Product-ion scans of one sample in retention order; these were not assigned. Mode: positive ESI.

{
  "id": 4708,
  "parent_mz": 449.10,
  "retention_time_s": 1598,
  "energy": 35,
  "peak_list": {"288.02": 17, "287.09": 100}
}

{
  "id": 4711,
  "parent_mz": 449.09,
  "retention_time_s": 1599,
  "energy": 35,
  "peak_list": {"288.05": 16, "287.08": 100}
}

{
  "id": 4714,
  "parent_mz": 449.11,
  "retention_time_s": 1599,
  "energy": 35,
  "peak_list": {"288.03": 16, "287.08": 100}
}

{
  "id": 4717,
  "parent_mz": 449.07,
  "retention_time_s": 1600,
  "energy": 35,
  "peak_list": {"288.08": 14, "287.09": 100}
}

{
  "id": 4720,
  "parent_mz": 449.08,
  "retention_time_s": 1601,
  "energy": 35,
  "peak_list": {"288.07": 14, "287.10": 100}
}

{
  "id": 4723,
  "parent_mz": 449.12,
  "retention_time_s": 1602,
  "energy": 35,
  "peak_list": {"288.11": 14, "287.07": 100}
}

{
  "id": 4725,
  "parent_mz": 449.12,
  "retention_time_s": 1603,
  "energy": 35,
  "peak_list": {"288.08": 13, "287.06": 100}
}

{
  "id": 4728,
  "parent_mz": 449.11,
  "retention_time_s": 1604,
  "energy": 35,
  "peak_list": {"288.08": 16, "287.14": 100}
}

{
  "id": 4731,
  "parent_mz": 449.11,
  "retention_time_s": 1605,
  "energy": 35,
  "peak_list": {"288.07": 16, "287.11": 100}
}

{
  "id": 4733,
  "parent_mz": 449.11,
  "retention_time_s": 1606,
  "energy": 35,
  "peak_list": {"288.07": 14, "287.14": 100}
}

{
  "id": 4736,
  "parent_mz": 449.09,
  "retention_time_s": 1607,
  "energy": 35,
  "peak_list": {"288.11": 14, "287.16": 100}
}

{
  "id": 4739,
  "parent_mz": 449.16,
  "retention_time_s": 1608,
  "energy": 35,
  "peak_list": {"288.07": 14, "287.10": 100}
}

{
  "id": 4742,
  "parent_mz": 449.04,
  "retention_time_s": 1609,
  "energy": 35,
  "peak_list": {"288.08": 15, "287.11": 100}
}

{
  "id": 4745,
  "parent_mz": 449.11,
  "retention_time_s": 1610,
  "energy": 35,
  "peak_list": {"288.09": 14, "287.06": 100}
}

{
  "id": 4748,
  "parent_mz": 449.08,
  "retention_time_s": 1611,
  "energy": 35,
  "peak_list": {"288.10": 15, "287.09": 100}
}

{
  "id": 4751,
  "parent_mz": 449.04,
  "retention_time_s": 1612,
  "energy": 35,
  "peak_list": {"288.06": 15, "287.08": 100}
}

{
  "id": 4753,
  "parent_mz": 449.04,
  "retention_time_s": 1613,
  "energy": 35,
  "peak_list": {"288.06": 15, "287.14": 100}
}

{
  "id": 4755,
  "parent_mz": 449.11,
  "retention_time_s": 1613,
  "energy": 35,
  "peak_list": {"288.10": 14, "287.13": 100}
}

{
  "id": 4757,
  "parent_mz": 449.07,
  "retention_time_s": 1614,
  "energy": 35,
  "peak_list": {"288.07": 16, "287.11": 100}
}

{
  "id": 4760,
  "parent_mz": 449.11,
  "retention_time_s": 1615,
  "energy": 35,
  "peak_list": {"288.10": 14, "287.11": 100}
}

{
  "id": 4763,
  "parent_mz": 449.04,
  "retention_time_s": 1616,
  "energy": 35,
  "peak_list": {"288.09": 13, "287.09": 100}
}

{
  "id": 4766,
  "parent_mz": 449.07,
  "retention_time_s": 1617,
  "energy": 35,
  "peak_list": {"288.08": 15, "287.07": 100}
}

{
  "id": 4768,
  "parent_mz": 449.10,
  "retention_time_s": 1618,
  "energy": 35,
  "peak_list": {"288.10": 15, "287.12": 100}
}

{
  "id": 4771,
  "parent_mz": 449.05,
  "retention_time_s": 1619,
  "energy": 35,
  "peak_list": {"288.05": 15, "287.13": 100}
}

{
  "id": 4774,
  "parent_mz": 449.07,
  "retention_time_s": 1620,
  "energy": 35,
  "peak_list": {"288.11": 15, "287.10": 100}
}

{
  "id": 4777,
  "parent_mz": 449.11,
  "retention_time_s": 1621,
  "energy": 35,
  "peak_list": {"288.07": 13, "287.11": 100}
}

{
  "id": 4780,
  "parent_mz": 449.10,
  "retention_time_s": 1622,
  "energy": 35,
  "peak_list": {"288.10": 15, "287.10": 100}
}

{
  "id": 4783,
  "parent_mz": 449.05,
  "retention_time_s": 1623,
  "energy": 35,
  "peak_list": {"288.03": 14, "287.10": 100}
}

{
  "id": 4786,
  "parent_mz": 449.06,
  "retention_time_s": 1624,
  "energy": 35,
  "peak_list": {"288.18": 15, "287.14": 100}
}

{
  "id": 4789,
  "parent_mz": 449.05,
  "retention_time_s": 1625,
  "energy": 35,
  "peak_list": {"288.12": 14, "287.17": 100}
}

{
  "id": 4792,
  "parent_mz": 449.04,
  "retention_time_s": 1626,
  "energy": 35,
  "peak_list": {"288.09": 14, "287.12": 100}
}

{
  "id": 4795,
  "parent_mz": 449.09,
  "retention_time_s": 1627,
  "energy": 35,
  "peak_list": {"288.06": 16, "287.11": 100}
}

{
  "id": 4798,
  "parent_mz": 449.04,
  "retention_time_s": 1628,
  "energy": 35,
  "peak_list": {"288.07": 15, "287.14": 100}
}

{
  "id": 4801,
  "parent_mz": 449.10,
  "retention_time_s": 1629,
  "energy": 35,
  "peak_list": {"288.11": 15, "287.12": 100}
}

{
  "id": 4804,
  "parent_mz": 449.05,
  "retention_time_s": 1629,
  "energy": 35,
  "peak_list": {"288.09": 17, "287.12": 100}
}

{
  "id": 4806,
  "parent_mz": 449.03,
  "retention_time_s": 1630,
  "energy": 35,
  "peak_list": {"288.07": 16, "287.10": 100}
}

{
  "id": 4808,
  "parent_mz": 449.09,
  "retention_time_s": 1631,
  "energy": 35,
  "peak_list": {"288.07": 14, "287.13": 100}
}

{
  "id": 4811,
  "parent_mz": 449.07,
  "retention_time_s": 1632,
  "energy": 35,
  "peak_list": {"288.04": 16, "287.04": 100}
}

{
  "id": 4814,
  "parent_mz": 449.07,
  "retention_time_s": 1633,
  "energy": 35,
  "peak_list": {"288.08": 16, "287.12": 100}
}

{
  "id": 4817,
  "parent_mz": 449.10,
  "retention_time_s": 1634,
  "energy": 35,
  "peak_list": {"288.15": 16, "287.13": 100}
}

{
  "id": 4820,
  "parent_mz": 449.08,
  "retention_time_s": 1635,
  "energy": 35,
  "peak_list": {"288.09": 15, "287.12": 100}
}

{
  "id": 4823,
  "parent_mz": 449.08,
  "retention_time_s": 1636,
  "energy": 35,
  "peak_list": {"288.10": 16, "287.10": 100}
}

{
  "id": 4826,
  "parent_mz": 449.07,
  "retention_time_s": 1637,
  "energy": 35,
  "peak_list": {"288.09": 16, "287.13": 100}
}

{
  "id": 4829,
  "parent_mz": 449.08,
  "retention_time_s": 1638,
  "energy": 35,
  "peak_list": {"288.07": 17, "287.10": 100}
}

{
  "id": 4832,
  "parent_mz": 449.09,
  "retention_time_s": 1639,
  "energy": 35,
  "peak_list": {"288.03": 13, "287.08": 100}
}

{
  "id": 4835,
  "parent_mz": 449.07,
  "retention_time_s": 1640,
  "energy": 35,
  "peak_list": {"288.14": 15, "287.13": 100}
}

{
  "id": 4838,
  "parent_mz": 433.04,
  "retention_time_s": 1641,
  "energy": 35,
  "peak_list": {"306.96": 8, "288.96": 12, "270.91": 4, "162.99": 6, "144.94": 4, "128.09": 4, "127.01": 100}
}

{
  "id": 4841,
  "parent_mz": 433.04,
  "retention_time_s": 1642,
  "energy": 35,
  "peak_list": {"396.99": 2, "307.05": 9, "288.91": 11, "271.07": 4, "163.02": 6, "144.95": 4, "128.09": 4, "127.09": 100}
}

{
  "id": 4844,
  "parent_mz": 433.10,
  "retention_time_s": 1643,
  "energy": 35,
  "peak_list": {"415.16": 3, "307.12": 10, "289.13": 8, "270.90": 4, "163.02": 5, "144.95": 4, "128.12": 6, "127.01": 100}
}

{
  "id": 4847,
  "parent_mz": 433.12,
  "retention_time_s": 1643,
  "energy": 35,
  "peak_list": {"306.86": 6, "289.09": 7, "163.03": 5, "145.06": 3, "128.03": 5, "126.97": 100}
}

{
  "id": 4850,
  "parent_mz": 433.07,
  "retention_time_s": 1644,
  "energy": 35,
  "peak_list": {"415.09": 2, "307.02": 9, "288.88": 10, "270.99": 5, "162.97": 6, "144.97": 4, "128.09": 5, "127.02": 100}
}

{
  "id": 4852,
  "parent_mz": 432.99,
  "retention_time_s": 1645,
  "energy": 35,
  "peak_list": {"307.01": 8, "288.86": 10, "270.85": 6, "162.96": 7, "144.93": 3, "128.15": 3, "127.02": 100}
}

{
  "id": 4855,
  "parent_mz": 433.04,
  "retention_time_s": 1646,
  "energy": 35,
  "peak_list": {"415.12": 3, "397.07": 2, "307.05": 8, "288.91": 9, "287.19": 2, "271.04": 5, "163.05": 8, "145.03": 5, "127.99": 7, "127.00": 100}
}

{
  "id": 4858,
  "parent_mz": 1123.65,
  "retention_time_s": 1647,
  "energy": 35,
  "peak_list": {"1107.67": 5, "1106.70": 14, "1105.67": 22, "1096.64": 2, "1095.66": 4, "1067.66": 21, "1066.65": 58, "1065.64": 100, "1037.67": 4, "995.61": 5, "994.61": 7, "863.43": 3}
}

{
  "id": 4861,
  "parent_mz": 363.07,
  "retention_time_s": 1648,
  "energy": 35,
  "peak_list": {"347.08": 13, "346.12": 100}
}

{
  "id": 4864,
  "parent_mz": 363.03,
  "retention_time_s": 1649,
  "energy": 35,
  "peak_list": {"347.11": 11, "346.10": 100}
}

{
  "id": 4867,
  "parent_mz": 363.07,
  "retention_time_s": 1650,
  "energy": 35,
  "peak_list": {"347.12": 12, "346.16": 100}
}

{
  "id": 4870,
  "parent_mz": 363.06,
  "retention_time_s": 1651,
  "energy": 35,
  "peak_list": {"347.22": 13, "346.11": 100}
}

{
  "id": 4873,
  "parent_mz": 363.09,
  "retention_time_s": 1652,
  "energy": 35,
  "peak_list": {"347.19": 11, "346.15": 100}
}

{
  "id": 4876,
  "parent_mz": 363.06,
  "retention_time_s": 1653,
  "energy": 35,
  "peak_list": {"347.11": 12, "346.13": 100}
}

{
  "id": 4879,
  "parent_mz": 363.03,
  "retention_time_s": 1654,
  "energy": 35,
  "peak_list": {"347.11": 11, "346.10": 100}
}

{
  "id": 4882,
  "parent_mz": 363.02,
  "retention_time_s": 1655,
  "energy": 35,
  "peak_list": {"347.15": 11, "346.14": 100}
}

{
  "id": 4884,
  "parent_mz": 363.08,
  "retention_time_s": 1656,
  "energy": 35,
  "peak_list": {"347.19": 15, "346.08": 100}
}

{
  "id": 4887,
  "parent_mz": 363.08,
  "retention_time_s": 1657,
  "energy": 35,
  "peak_list": {"347.09": 13, "346.13": 100}
}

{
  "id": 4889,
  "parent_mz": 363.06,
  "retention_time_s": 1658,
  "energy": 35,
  "peak_list": {"347.20": 10, "346.08": 100}
}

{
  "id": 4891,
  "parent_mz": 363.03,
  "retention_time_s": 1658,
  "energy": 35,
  "peak_list": {"347.17": 12, "346.14": 100}
}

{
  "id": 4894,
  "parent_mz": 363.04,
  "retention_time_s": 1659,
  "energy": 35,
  "peak_list": {"347.09": 12, "346.13": 100}
}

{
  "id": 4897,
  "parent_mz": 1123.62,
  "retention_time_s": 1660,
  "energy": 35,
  "peak_list": {"1107.60": 6, "1106.59": 15, "1105.59": 24, "1095.57": 3, "1067.65": 19, "1066.61": 62, "1065.59": 100, "1038.67": 2, "1037.66": 4, "995.63": 4, "994.62": 7, "863.57": 3}
}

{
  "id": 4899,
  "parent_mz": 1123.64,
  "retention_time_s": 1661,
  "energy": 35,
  "peak_list": {"1107.68": 5, "1106.65": 16, "1105.65": 24, "1096.61": 2, "1095.59": 3, "1067.70": 18, "1066.66": 62, "1065.61": 100, "1037.66": 3, "995.56": 3, "994.58": 8, "898.57": 3}
}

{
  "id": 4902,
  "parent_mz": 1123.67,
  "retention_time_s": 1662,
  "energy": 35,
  "peak_list": {"1107.67": 4, "1106.69": 13, "1105.64": 21, "1096.60": 2, "1095.70": 3, "1067.64": 19, "1066.61": 64, "1065.60": 100, "1038.61": 2, "1037.60": 3, "996.73": 2, "995.56": 4, "994.58": 8, "863.49": 3}
}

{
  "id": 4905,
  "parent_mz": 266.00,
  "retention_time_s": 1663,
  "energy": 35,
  "peak_list": {"249.07": 100}
}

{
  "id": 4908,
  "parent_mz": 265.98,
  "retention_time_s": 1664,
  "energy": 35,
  "peak_list": {"249.03": 100}
}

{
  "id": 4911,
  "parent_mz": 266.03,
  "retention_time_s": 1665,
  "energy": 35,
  "peak_list": {"249.07": 100}
}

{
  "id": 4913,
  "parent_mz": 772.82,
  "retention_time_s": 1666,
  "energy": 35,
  "peak_list": {"610.91": 31, "449.05": 100, "303.09": 72}
}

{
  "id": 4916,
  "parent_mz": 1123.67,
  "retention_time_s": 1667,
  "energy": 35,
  "peak_list": {"1107.62": 6, "1106.64": 13, "1105.66": 23, "1095.66": 4, "1067.63": 18, "1066.63": 56, "1065.63": 100, "1037.73": 4, "995.62": 4, "994.58": 7, "863.43": 2}
}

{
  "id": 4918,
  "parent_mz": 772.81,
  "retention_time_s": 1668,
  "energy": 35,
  "peak_list": {"610.85": 30, "465.09": 2, "448.96": 100, "303.10": 75}
}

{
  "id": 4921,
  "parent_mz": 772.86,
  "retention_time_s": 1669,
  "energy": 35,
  "peak_list": {"610.88": 28, "449.03": 100, "303.10": 71}
}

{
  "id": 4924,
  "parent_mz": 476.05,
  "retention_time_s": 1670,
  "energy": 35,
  "peak_list": {"344.14": 18, "326.74": 52, "312.16": 12, "308.95": 31, "296.92": 23, "279.08": 100, "260.95": 11, "258.94": 10, "243.15": 9, "207.04": 23, "189.03": 18, "165.14": 53, "150.09": 10, "147.05": 37}
}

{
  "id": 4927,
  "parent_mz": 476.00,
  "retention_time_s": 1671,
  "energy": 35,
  "peak_list": {"344.20": 14, "326.77": 49, "326.13": 12, "312.17": 16, "308.84": 38, "296.95": 20, "294.98": 12, "279.04": 100, "260.97": 13, "258.87": 11, "207.12": 26, "189.16": 19, "165.07": 61, "147.16": 40}
}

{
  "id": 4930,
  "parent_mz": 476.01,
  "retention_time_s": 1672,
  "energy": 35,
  "peak_list": {"344.09": 12, "326.74": 59, "312.08": 16, "309.07": 33, "296.96": 21, "294.92": 11, "279.04": 100, "261.05": 12, "258.85": 8, "243.08": 10, "207.02": 28, "189.09": 19, "165.04": 53, "147.02": 37}
}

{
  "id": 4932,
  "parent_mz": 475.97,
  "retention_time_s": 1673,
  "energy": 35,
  "peak_list": {"344.00": 15, "326.81": 48, "326.14": 16, "312.03": 11, "308.90": 36, "296.95": 21, "279.07": 100, "260.94": 15, "258.70": 10, "207.05": 22, "189.02": 21, "165.06": 63, "150.10": 8, "147.08": 36}
}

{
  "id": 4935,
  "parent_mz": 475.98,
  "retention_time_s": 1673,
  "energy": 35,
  "peak_list": {"344.03": 13, "326.61": 61, "312.07": 15, "309.04": 32, "296.96": 18, "294.99": 12, "279.08": 100, "261.09": 13, "258.96": 11, "243.12": 9, "207.03": 26, "189.16": 18, "165.04": 54, "147.04": 39}
}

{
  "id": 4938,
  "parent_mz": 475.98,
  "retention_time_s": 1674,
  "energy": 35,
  "peak_list": {"344.06": 12, "326.76": 49, "326.06": 8, "312.02": 12, "308.90": 39, "296.88": 21, "295.07": 9, "279.10": 100, "261.13": 16, "258.89": 10, "206.98": 22, "189.10": 14, "165.00": 56, "146.99": 35}
}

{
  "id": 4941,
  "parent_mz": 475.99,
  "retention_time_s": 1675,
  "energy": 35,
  "peak_list": {"344.00": 13, "326.73": 53, "325.92": 8, "312.07": 13, "308.90": 36, "296.90": 18, "295.07": 12, "279.11": 100, "261.05": 16, "258.66": 12, "207.02": 20, "189.01": 23, "165.04": 59, "147.04": 40}
}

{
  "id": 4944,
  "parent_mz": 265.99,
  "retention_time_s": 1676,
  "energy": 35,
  "peak_list": {"249.09": 100}
}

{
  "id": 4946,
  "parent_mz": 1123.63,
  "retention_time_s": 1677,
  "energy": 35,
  "peak_list": {"1107.79": 6, "1106.67": 14, "1105.68": 23, "1096.67": 2, "1095.55": 3, "1067.71": 18, "1066.63": 62, "1065.66": 100, "1038.62": 3, "1037.68": 5, "995.65": 4, "994.65": 7, "898.59": 2, "863.48": 3}
}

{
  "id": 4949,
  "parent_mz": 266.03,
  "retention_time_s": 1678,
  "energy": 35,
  "peak_list": {"249.07": 100}
}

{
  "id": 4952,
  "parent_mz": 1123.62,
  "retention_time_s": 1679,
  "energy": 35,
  "peak_list": {"1107.59": 5, "1106.65": 15, "1105.60": 24, "1095.54": 5, "1067.62": 21, "1066.63": 54, "1065.61": 100, "1038.71": 2, "1037.68": 4, "995.56": 5, "994.57": 9, "863.56": 3}
}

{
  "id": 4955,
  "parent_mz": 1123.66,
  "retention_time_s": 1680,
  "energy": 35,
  "peak_list": {"1107.75": 4, "1106.64": 13, "1105.63": 24, "1096.65": 2, "1095.54": 3, "1067.72": 20, "1066.59": 61, "1065.63": 100, "1038.63": 3, "1037.63": 3, "995.54": 3, "994.60": 7, "863.47": 3}
}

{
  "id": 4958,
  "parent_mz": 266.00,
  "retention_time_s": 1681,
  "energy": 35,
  "peak_list": {"249.03": 100}
}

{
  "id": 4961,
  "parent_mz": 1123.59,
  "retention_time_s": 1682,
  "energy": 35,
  "peak_list": {"1107.64": 4, "1106.64": 18, "1105.60": 21, "1096.91": 3, "1095.61": 4, "1067.66": 20, "1066.67": 54, "1065.61": 100, "1038.57": 3, "1037.59": 3, "995.65": 4, "994.64": 6}
}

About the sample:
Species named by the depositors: Lotus japonicus
Mass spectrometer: LTQ-FT (Thermo Fisher Scientific)
Sample: ecotype: B-129; organism: Lotus japonicus; tissue: stem
Dataset: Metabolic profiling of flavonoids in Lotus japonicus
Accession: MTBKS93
